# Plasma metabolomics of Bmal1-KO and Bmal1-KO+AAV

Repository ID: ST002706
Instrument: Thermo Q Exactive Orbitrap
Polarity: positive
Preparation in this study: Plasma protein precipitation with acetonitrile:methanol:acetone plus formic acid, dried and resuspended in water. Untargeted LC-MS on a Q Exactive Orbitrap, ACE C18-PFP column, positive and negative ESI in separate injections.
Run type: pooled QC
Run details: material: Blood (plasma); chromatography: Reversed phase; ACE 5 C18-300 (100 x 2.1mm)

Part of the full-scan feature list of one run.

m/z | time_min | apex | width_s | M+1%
169.158 | 12.17 | 4.7e5 | 4 | 11
230.247 | 12.18 | 7.6e5 | 3 | 15
290.268 | 12.27 | 3.8e5 | 3 | 15
185.153 | 12.29 | 3.6e5 | 6 | -
311.184 | 12.34 | 4.1e5 | 3 | 19
171.138 | 12.37 | 9.9e5 | 4 | 11
153.127 | 12.37 | 6.1e5 | 4 | 11
327.007 | 12.52 | 5.2e5 | 3 | 12
149.023 | 12.57 | 2.4e5 | 4 | 10
177.054 | 12.58 | 5.1e5 | 3 | 10
223.096 | 12.58 | 2.7e5 | 3 | 13
354.284 | 12.60 | 3.7e5 | 3 | 20
235.132 | 12.77 | 6.1e5 | 3 | 15
179.106 | 12.78 | 5.3e5 | 3 | 12
295.189 | 12.91 | 1.2e6 | 3 | 19
213.184 | 12.94 | 2.8e5 | 5 | 14
197.153 | 12.94 | 3.9e5 | 4 | 12
227.127 | 13.03 | 6.7e5 | 3 | 14
249.109 | 13.03 | 3.9e5 | 3 | 13
185.153 | 13.12 | 5.1e5 | 5 | 12
250.118 | 13.17 | 8.3e5 | 3 | 13
259.190 | 13.19 | 2.8e5 | 3 | -
269.258 | 13.32 | 2.9e5 | 5 | 17
302.304 | 13.34 | 1.4e6 | 3 | 19
183.080 | 13.35 | 1.1e6 | 3 | 15
199.169 | 13.38 | 8.0e5 | 5 | 12
259.190 | 13.43 | 3.6e5 | 3 | 15
267.171 | 13.44 | 2.9e5 | 3 | 15
269.258 | 13.45 | 3.1e5 | 4 | -
111.020 | 13.54 | 4.9e5 | 107 | -
195.101 | 13.55 | 8.6e6 | 3 | 12
167.070 | 13.55 | 1.1e6 | 3 | 10
149.023 | 13.68 | 2.9e5 | 4 | 10
279.158 | 13.68 | 2.5e5 | 4 | 21
337.104 | 13.71 | 3.1e5 | 3 | 18
199.169 | 13.74 | 1.2e6 | 4 | 12
181.158 | 13.74 | 4.4e5 | 3 | 13
399.249 | 13.75 | 1.2e6 | 3 | 20
421.231 | 13.75 | 2.8e5 | 3 | 21
279.101 | 13.91 | 3.5e5 | 3 | 20
204.138 | 13.98 | 6.5e5 | 3 | 14
221.153 | 14.05 | 4.4e6 | 3 | 15
243.135 | 14.05 | 2.0e6 | 3 | 15
165.091 | 14.05 | 1.7e6 | 3 | 10
238.179 | 14.05 | 1.4e6 | 3 | 16
151.075 | 14.05 | 5.0e5 | 3 | 11
556.441 | 14.16 | 3.6e5 | 10 | 32
512.415 | 14.22 | 5.8e5 | 4 | 29
468.388 | 14.28 | 7.0e5 | 4 | 27
294.205 | 14.33 | 9.4e5 | 3 | 19
221.117 | 14.33 | 3.8e5 | 3 | 13
235.169 | 14.33 | 1.2e6 | 3 | 17
424.362 | 14.35 | 7.7e5 | 4 | 26
213.184 | 14.35 | 3.3e5 | 7 | 13
219.174 | 14.43 | 5.5e5 | 4 | 15
380.336 | 14.44 | 6.8e5 | 4 | 23
336.310 | 14.51 | 3.0e5 | 4 | 21
151.096 | 14.51 | 2.5e5 | 11 | 8
227.200 | 14.60 | 3.7e5 | 5 | 14
365.135 | 14.66 | 2.5e5 | 7 | 22
570.456 | 14.69 | 2.5e5 | 5 | 32
163.075 | 14.72 | 5.0e5 | 7 | 11
343.153 | 14.73 | 3.4e5 | 7 | 23
330.336 | 14.73 | 2.5e5 | 4 | 24
526.430 | 14.76 | 5.2e5 | 5 | 30
782.568 | 14.80 | 1.7e6 | 4 | 49
808.583 | 14.80 | 4.2e5 | 4 | 51
482.404 | 14.83 | 9.2e5 | 5 | 28
313.142 | 14.83 | 2.0e6 | 3 | 21
279.158 | 14.84 | 2.8e6 | 5 | 18
149.023 | 14.84 | 2.5e6 | 5 | 8
205.085 | 14.84 | 1.5e6 | 4 | 12
335.124 | 14.84 | 3.4e5 | 3 | 21
301.140 | 14.85 | 5.0e5 | 3 | 17
275.257 | 14.86 | 3.0e5 | 3 | 18
438.378 | 14.89 | 1.3e6 | 5 | 27
463.129 | 14.94 | 2.5e5 | 3 | 45
394.352 | 14.98 | 1.3e6 | 5 | 23
377.325 | 14.98 | 3.5e5 | 5 | 24
350.325 | 15.06 | 8.3e5 | 5 | 21
110.020 | 15.06 | 2.1e6 | 90 | -
98.512 | 15.06 | 7.9e5 | 95 | -
151.096 | 15.06 | 5.9e5 | 5 | 7
333.299 | 15.06 | 2.7e5 | 5 | -
182.985 | 15.13 | 3.5e5 | 90 | -
199.169 | 15.17 | 9.6e5 | 3 | 13
111.117 | 15.17 | 3.8e5 | 3 | 9
496.420 | 15.36 | 2.5e5 | 7 | 30
452.393 | 15.43 | 4.8e5 | 7 | 28
408.367 | 15.51 | 6.7e5 | 7 | 26
364.341 | 15.61 | 5.1e5 | 7 | 22
151.096 | 15.62 | 3.3e5 | 7 | 7
371.314 | 15.68 | 7.0e5 | 9 | 25
393.296 | 15.68 | 2.4e5 | 9 | 25
554.174 | 15.78 | 3.4e5 | 3 | 55
370.354 | 15.82 | 2.5e5 | 124 | -
337.234 | 16.13 | 2.5e5 | 4 | 19
315.252 | 16.14 | 1.1e6 | 4 | 19
332.278 | 16.14 | 3.3e5 | 4 | 19
109.522 | 16.16 | 3.1e5 | 145 | -
442.406 | 16.24 | 2.9e5 | 91 | 35
434.228 | 16.36 | 3.1e6 | 109 | 30
369.350 | 16.36 | 8.3e5 | 124 | -
391.283 | 16.68 | 5.5e5 | 10 | -
785.586 | 16.76 | 3.9e5 | 52 | 32
781.552 | 16.76 | 5.5e5 | 38 | -
628.193 | 16.76 | 3.8e5 | 3 | 60
780.549 | 16.79 | 1.2e6 | 37 | -
784.582 | 16.79 | 7.6e5 | 53 | -
228.195 | 16.83 | 1.8e6 | 3 | 15
226.179 | 16.83 | 1.4e6 | 3 | 15
408.307 | 16.83 | 7.0e5 | 3 | 24
244.190 | 16.83 | 3.4e5 | 4 | 13
758.567 | 16.84 | 5.6e6 | 42 | -
760.574 | 16.84 | 7.0e5 | 41 | -
247.166 | 16.85 | 2.8e5 | 59 | -
338.341 | 16.85 | 7.0e6 | 6 | 24
759.571 | 16.86 | 2.7e6 | 42 | -
114.091 | 16.89 | 4.1e5 | 374 | -
140.068 | 16.92 | 8.6e5 | 27 | -
112.018 | 16.95 | 6.8e5 | 109 | -
101.071 | 16.97 | 4.3e5 | 28 | -
131.533 | 16.98 | 4.3e5 | 21 | -
184.985 | 16.98 | 2.7e5 | 57 | -
124.087 | 17.02 | 1.2e8 | 3 | 7
140.081 | 17.02 | 6.6e6 | 2 | -
83.061 | 17.02 | 5.8e6 | 3 | 5
113.071 | 17.02 | 5.0e6 | 1 | -
163.097 | 17.02 | 1.5e6 | 3 | -
125.084 | 17.02 | 1.2e6 | 3 | -
98.071 | 17.02 | 1.2e6 | 2 | -
95.061 | 17.02 | 3.2e5 | 2 | -
122.071 | 17.02 | 3.1e5 | 2 | -
181.108 | 17.02 | 2.4e5 | 2 | -
149.082 | 17.02 | 5.7e5 | 3 | 8
149.094 | 17.03 | 2.4e5 | 3 | -
112.063 | 17.03 | 3.9e5 | 2 | -
99.055 | 17.03 | 5.0e6 | 3 | -
81.045 | 17.03 | 2.7e6 | 4 | -
139.074 | 17.03 | 1.8e6 | 3 | -
138.066 | 17.03 | 4.5e5 | 3 | -
167.092 | 17.03 | 3.2e5 | 4 | -
107.060 | 17.04 | 2.7e5 | 4 | -
100.063 | 17.04 | 9.6e6 | 3 | 5
85.040 | 17.04 | 4.2e6 | 3 | 4
112.051 | 17.04 | 1.9e6 | 3 | -
72.069 | 17.04 | 1.6e6 | 3 | 5
197.103 | 17.04 | 1.1e6 | 3 | -
202.108 | 17.04 | 6.7e5 | 3 | 10
136.087 | 17.04 | 5.8e5 | 4 | -
125.071 | 17.04 | 5.0e5 | 21 | 10
120.056 | 17.04 | 4.0e5 | 3 | -
179.092 | 17.04 | 5.2e6 | 3 | 9
84.056 | 17.04 | 1.4e6 | 3 | 4
126.066 | 17.04 | 5.9e5 | 3 | -
115.050 | 17.04 | 4.9e5 | 4 | -
161.082 | 17.04 | 4.4e5 | 4 | -
137.094 | 17.04 | 3.3e5 | 4 | -
123.079 | 17.05 | 4.9e7 | 4 | -
98.048 | 17.05 | 2.5e5 | 4 | -
82.053 | 17.05 | 1.1e7 | 4 | 5
123.079 | 17.25 | 2.1e6 | 1 | 6
82.053 | 17.25 | 6.2e5 | 1 | 5
124.087 | 17.25 | 3.3e5 | 1 | 6
100.063 | 17.25 | 3.1e5 | 1 | -
85.040 | 17.25 | 3.0e5 | 1 | -
99.055 | 17.25 | 2.7e5 | 1 | 2
123.079 | 17.32 | 2.4e6 | 1 | 7
82.053 | 17.32 | 5.8e5 | 1 | 4
85.040 | 17.32 | 3.8e5 | 1 | -
100.063 | 17.32 | 3.4e5 | 1 | 4
124.087 | 17.32 | 3.3e5 | 1 | 7
99.055 | 17.32 | 2.7e5 | 1 | -
123.079 | 17.46 | 2.0e6 | 1 | 7
82.053 | 17.46 | 3.5e5 | 1 | 4
85.040 | 17.46 | 2.6e5 | 1 | 3
